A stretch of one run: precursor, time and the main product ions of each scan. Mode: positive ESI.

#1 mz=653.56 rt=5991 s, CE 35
221.26 9
233.07 28
265.25 8
313.23 12
323.31 8
383.32 32
387.22 9
389.49 7
401.47 33
403.76 21
407.05 9
415.34 72
425.35 12
471.31 8
511.31 10
517.61 6
531.53 7
548.95 13
573.71 4
576.99 9
581.93 22
599.94 6
600.88 22
603.16 9
607.63 27
635.53 48
637.01 100

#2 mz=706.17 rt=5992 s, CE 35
314.07 100
357.20 39
464.33 93
565.19 46
577.74 67
653.10 78
687.25 52
693.92 49

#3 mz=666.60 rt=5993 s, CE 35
399.63 14
471.79 11
506.54 8
649.37 100

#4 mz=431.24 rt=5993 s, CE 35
147.19 6
148.97 8
172.96 4
181.09 10
183.81 3
233.23 6
241.00 7
255.16 10
262.45 4
269.24 4
271.30 5
281.11 9
283.36 21
287.27 7
288.98 4
295.50 5
303.17 9
312.23 3
325.29 5
329.24 12
339.23 19
343.08 14
345.46 6
353.48 12
362.76 6
368.63 4
371.08 3
382.08 9
388.32 9
389.99 16
395.37 12
397.38 75
399.36 6
400.06 4
413.26 100
414.19 13

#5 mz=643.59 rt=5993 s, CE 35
265.29 7
297.12 13
299.30 9
303.51 8
316.66 6
355.28 37
371.31 53
407.16 4
429.23 6
523.28 21
569.42 18
585.25 6
594.17 14
626.97 100

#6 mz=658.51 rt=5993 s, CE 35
287.45 4
315.13 5
371.05 3
421.33 4
429.14 3
441.25 3
459.17 6
509.20 3
519.28 7
522.29 5
523.29 9
569.63 4
614.03 3
622.38 3
640.41 12
641.39 100

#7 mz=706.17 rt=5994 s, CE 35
239.58 5
267.41 4
355.23 4
357.46 39
358.81 17
365.33 15
385.22 13
394.31 8
431.30 11
435.36 8
488.99 10
502.80 7
504.14 17
505.03 7
507.48 7
509.91 12
524.15 6
528.43 11
539.51 6
547.34 10
561.05 3
573.65 11
605.59 6
636.72 13
641.13 8
645.58 13
647.00 10
652.93 100
656.35 15
659.57 4
670.42 42
671.49 5
687.26 8
688.30 11

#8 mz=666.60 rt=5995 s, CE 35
190.33 6
220.92 7
255.35 15
263.38 5
265.27 16
321.39 21
333.33 8
351.33 8
399.42 7
407.67 38
411.06 32
417.44 8
439.01 7
449.13 5
471.38 13
476.26 32
477.59 12
481.65 11
505.52 7
515.89 12
525.07 8
553.81 7
559.31 18
571.50 9
580.43 8
583.80 39
585.36 4
595.52 9
597.39 16
600.84 6
613.20 15
626.42 67
631.19 12
644.31 7
649.54 100
650.29 21

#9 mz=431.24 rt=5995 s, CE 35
141.27 16
151.01 31
152.97 18
155.15 23
165.08 18
190.92 23
223.03 22
226.96 12
230.06 18
241.23 41
244.94 13
255.05 23
257.33 13
269.03 17
270.01 13
296.82 13
298.97 16
303.15 12
311.37 67
321.27 19
325.45 100
335.42 13
339.44 32
341.28 24
343.01 11
345.43 16
353.30 13
357.56 16
359.33 75
371.42 35
389.48 13
390.46 13
395.94 31
397.50 41
412.77 92
413.49 51

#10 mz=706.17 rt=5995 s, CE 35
371.84 54
403.41 17
405.14 59
532.54 84
606.59 54
613.35 66
631.37 74
643.58 92
657.09 31
661.66 31
670.22 48
670.96 100
672.41 56
675.43 75
706.39 62

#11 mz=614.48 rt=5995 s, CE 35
209.03 4
291.28 17
314.38 3
332.14 5
339.27 7
341.07 11
357.40 19
375.09 8
415.34 17
508.75 6
517.34 10
533.31 6
596.72 81
597.48 100

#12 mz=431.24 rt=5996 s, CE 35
140.91 9
155.05 9
159.06 8
177.01 27
196.86 16
199.20 15
202.18 9
202.88 9
215.02 13
223.24 12
245.14 27
254.73 17
259.29 16
263.18 41
269.22 7
283.35 25
286.92 21
301.93 21
309.19 23
315.44 24
321.29 100
342.44 11
350.98 9
354.13 12
361.18 10
367.61 22
371.11 7
389.35 12
397.38 91
412.45 18
413.36 91

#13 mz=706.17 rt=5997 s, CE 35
310.23 18
327.46 17
328.63 37
359.34 14
372.23 33
383.32 100
384.11 57
438.17 27
475.27 73
498.18 21
621.34 44
629.62 46
639.16 42
653.03 71
670.52 47
679.28 31
687.66 79

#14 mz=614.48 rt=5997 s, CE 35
195.05 4
246.75 3
270.97 5
353.02 8
358.28 10
359.37 3
375.15 5
405.02 8
415.29 12
465.31 4
479.38 8
504.06 4
531.08 3
579.34 5
595.72 7
596.87 32
597.49 100
614.20 3

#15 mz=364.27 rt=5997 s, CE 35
113.20 13
114.84 21
126.82 4
150.79 6
153.25 12
170.88 6
177.19 5
195.13 20
199.03 9
201.11 9
213.26 9
241.00 3
242.07 15
253.18 4
255.33 17
271.01 6
283.08 9
292.27 24
305.19 4
307.35 6
319.70 8
320.31 11
323.31 19
330.28 14
331.58 6
332.97 100
346.27 41
347.27 47

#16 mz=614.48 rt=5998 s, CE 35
271.18 3
315.20 10
319.06 8
323.28 11
397.37 5
415.17 4
462.47 4
465.52 4
472.71 6
479.43 6
527.28 3
568.18 4
570.65 9
586.89 8
596.46 31
597.31 100
597.94 7

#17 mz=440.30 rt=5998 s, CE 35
126.74 11
147.20 5
161.07 12
163.17 8
183.23 4
190.77 9
193.40 6
207.24 6
227.07 5
237.33 5
239.31 6
261.14 5
277.38 4
296.52 5
313.15 3
323.37 4
328.17 8
339.12 19
341.07 10
353.45 14
357.26 3
369.88 6
372.99 10
387.13 17
391.10 6
393.63 7
394.59 5
396.53 5
399.75 9
404.45 9
405.65 3
407.09 5
408.41 29
409.28 30
422.13 100
423.49 4

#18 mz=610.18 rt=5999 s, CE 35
221.07 4
267.19 8
280.90 10
285.03 6
316.50 6
317.10 3
325.23 4
355.15 100
359.47 5
371.26 3
413.56 5
429.48 4
455.17 10
463.34 8
533.29 4
537.42 3
564.58 6
567.55 5
573.42 7
591.17 3
593.27 15

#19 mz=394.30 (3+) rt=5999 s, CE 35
137.24 20
155.08 9
352.52 14
376.01 64
734.17 100

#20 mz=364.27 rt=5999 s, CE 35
121.10 8
132.86 18
138.83 7
151.17 19
154.74 14
157.18 8
172.94 22
187.25 17
195.01 15
201.04 14
204.69 6
211.78 6
219.20 22
221.18 6
223.18 11
235.33 7
237.40 9
240.86 19
266.75 31
271.57 15
276.24 13
295.32 13
297.36 7
305.14 14
311.11 12
315.00 57
318.68 15
320.21 12
321.22 9
322.45 13
326.89 19
328.64 36
329.70 9
333.03 100
346.18 49
347.12 59

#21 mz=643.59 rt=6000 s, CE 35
301.23 7
391.51 16
409.34 17
469.46 16
475.35 21
485.29 20
495.39 9
593.87 27
600.48 15
612.27 100
615.69 19
622.88 15

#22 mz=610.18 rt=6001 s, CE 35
267.04 8
277.08 4
281.26 13
341.26 7
345.07 22
355.10 100
371.03 8
489.01 4
528.20 4
531.57 10
573.48 7
579.26 6
591.53 34

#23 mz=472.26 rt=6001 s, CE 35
193.40 46
207.05 9
252.38 29
274.03 26
297.26 35
305.53 10
327.26 25
341.45 21
349.01 24
351.16 15
356.26 13
367.30 14
386.08 7
388.57 10
426.77 25
427.44 24
428.06 21
435.45 8
437.12 28
441.17 48
454.29 100
455.24 15

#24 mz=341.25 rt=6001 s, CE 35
247.19 5
259.23 4
267.17 3
323.23 100
325.06 3

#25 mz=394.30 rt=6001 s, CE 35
139.08 7
170.42 10
294.39 16
313.25 33
323.07 8
327.64 22
348.87 16
357.89 11
363.18 45
366.28 18
376.29 100
377.30 52

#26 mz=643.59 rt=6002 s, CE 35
273.38 47
355.83 12
360.09 100
413.12 20
459.15 45
539.60 42
546.84 24
589.32 21
592.27 38
625.38 53

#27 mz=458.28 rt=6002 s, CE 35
128.99 8
134.97 8
149.16 6
183.11 5
187.06 14
207.19 13
207.87 7
227.21 5
229.36 7
275.23 21
279.37 8
287.38 9
297.28 10
328.31 29
351.16 10
368.18 5
370.14 20
374.11 14
385.90 9
389.15 5
395.27 28
398.29 10
399.05 11
400.32 11
401.27 9
405.45 6
409.22 62
412.48 6
423.05 11
425.40 16
427.08 28
430.28 8
437.70 10
439.25 64
440.20 100
441.10 79

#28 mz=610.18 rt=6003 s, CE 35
198.17 6
267.07 14
281.05 15
351.53 10
355.06 100
394.28 3
415.26 10
424.58 3
451.56 7
463.36 5
498.23 7
538.77 3
562.74 5
567.71 8
574.33 8
591.53 5
593.60 7

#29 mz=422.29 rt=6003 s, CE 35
133.05 21
149.23 19
169.26 34
175.04 18
181.33 28
187.20 12
191.21 20
216.96 31
247.67 26
250.95 24
254.24 17
256.08 20
265.15 48
274.87 34
280.96 36
295.18 100
338.79 8
355.35 19
369.31 13
376.11 35
377.45 53
386.41 19
391.50 21
394.45 28
404.36 19
405.27 23

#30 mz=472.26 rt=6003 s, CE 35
142.81 5
147.25 14
177.33 8
192.03 5
195.01 9
201.24 13
217.89 13
220.70 13
227.19 11
229.12 8
257.00 12
270.33 15
285.37 6
295.30 12
341.42 14
342.94 6
347.15 4
367.35 7
369.68 16
373.61 5
377.41 9
385.17 16
386.32 5
395.33 7
400.28 4
401.22 8
409.50 15
417.48 12
423.25 23
425.08 4
431.21 21
437.11 16
441.18 6
448.46 25
454.01 100
455.22 18

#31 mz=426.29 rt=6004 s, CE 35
120.88 7
184.88 3
191.25 4
203.77 4
223.24 4
259.19 6
265.26 9
270.36 13
281.38 14
294.29 7
297.26 13
300.71 8
304.58 26
311.94 4
323.28 10
339.11 9
342.22 4
343.43 11
370.74 4
377.36 7
389.93 5
395.30 4
408.22 100
408.94 14
415.52 5
425.95 6

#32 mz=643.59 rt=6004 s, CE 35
193.05 44
225.90 21
237.12 14
287.52 16
372.71 24
392.28 32
401.29 18
430.27 29
506.98 22
509.81 15
514.43 19
541.13 8
558.17 36
573.19 16
584.88 27
594.03 25
599.70 26
625.23 100
625.85 99
627.52 20
643.88 20

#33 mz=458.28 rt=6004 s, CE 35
141.26 9
160.84 9
162.93 8
169.10 13
180.08 34
190.08 6
197.09 8
202.99 11
207.07 34
229.24 8
274.94 18
299.18 9
307.37 12
318.15 10
324.23 12
344.57 8
345.26 13
353.38 12
379.08 8
393.33 10
397.13 11
400.33 6
408.73 11
413.20 14
414.53 12
417.16 8
422.70 14
426.14 23
427.20 42
429.94 8
432.02 9
439.46 42
440.33 100
441.22 88
450.92 8
455.65 11

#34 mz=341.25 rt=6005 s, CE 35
187.08 7
211.25 3
250.74 4
271.29 5
295.37 4
299.16 5
312.69 4
323.33 100

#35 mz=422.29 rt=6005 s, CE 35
133.07 10
139.02 13
157.12 6
158.86 14
164.94 21
174.96 11
176.95 10
186.86 17
194.81 11
195.76 8
221.22 10
229.03 18
239.18 35
243.46 22
265.28 55
269.15 9
279.21 8
281.00 20
317.40 13
321.44 7
330.55 23
333.42 14
337.38 52
351.45 16
355.42 61
358.94 8
373.07 61
374.72 12
377.54 15
378.51 13
382.12 8
386.42 10
391.22 22
404.28 100
405.23 47
408.15 14

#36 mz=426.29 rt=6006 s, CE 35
177.01 6
200.98 3
213.39 23
227.06 8
244.07 10
245.21 7
254.21 6
276.30 4
286.73 9
299.56 3
301.33 14
306.12 15
339.36 5
347.49 25
357.38 12
365.18 7
373.08 10
377.26 6
390.76 10
395.15 3
406.51 6
407.52 18
408.20 100
409.21 60

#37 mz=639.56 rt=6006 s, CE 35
191.00 6
269.08 6
271.17 5
273.42 10
281.64 6
343.48 5
369.19 16
371.31 37
387.38 6
389.20 99
392.37 4
399.33 4
406.60 35
407.24 23
409.30 4
425.11 7
437.48 9
442.67 5
453.76 5
467.17 5
493.50 5
496.90 11
535.12 5
547.67 6
551.26 6
553.57 4
563.35 12
590.49 6
597.87 8
602.77 8
603.60 5
607.77 6
611.45 40
621.47 100
622.40 7
623.00 4

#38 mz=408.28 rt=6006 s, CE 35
126.87 9
161.26 9
170.11 12
177.22 9
187.25 7
195.04 7
221.22 10
231.33 5
242.84 9
245.34 13
265.18 22
266.12 12
273.34 30
286.79 16
292.06 6
297.47 18
298.15 23
307.40 26
310.09 13
317.79 29
319.89 19
323.44 10
327.01 12
341.14 6
359.19 15
361.95 10
363.21 56
364.21 24
372.23 20
377.25 99
390.15 34
391.37 100
408.33 11

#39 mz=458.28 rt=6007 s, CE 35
136.85 6
145.08 5
155.07 5
169.06 9
179.10 6
204.96 12
205.88 5
207.22 13
249.16 17
262.95 6
281.35 8
287.09 6
339.34 8
345.29 15
353.21 11
356.33 27
361.35 8
369.37 15
371.29 18
389.51 7
390.56 29
391.20 13
397.50 5
400.17 13
404.78 16
409.10 46
411.62 14
413.31 8
415.48 5
417.33 14
420.12 5
427.02 62
439.39 8
440.30 100
441.29 42
449.15 13

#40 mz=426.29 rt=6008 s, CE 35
161.03 5
171.24 9
185.25 3
187.04 9
198.68 4
211.01 3
219.05 4
236.26 17
241.09 7
242.51 4
245.41 6
255.98 6
260.54 10
263.24 4
295.21 8
311.17 3
322.29 6
327.02 4
339.17 36
359.09 5
366.27 11
367.31 6
368.19 4
370.49 8
372.46 5
377.32 9
385.11 11
389.78 6
390.95 4
395.08 11
400.04 10
407.80 65
408.43 100
409.30 44

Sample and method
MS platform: LTQ-FT (Thermo Fisher Scientific)
Run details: blank injection
Study: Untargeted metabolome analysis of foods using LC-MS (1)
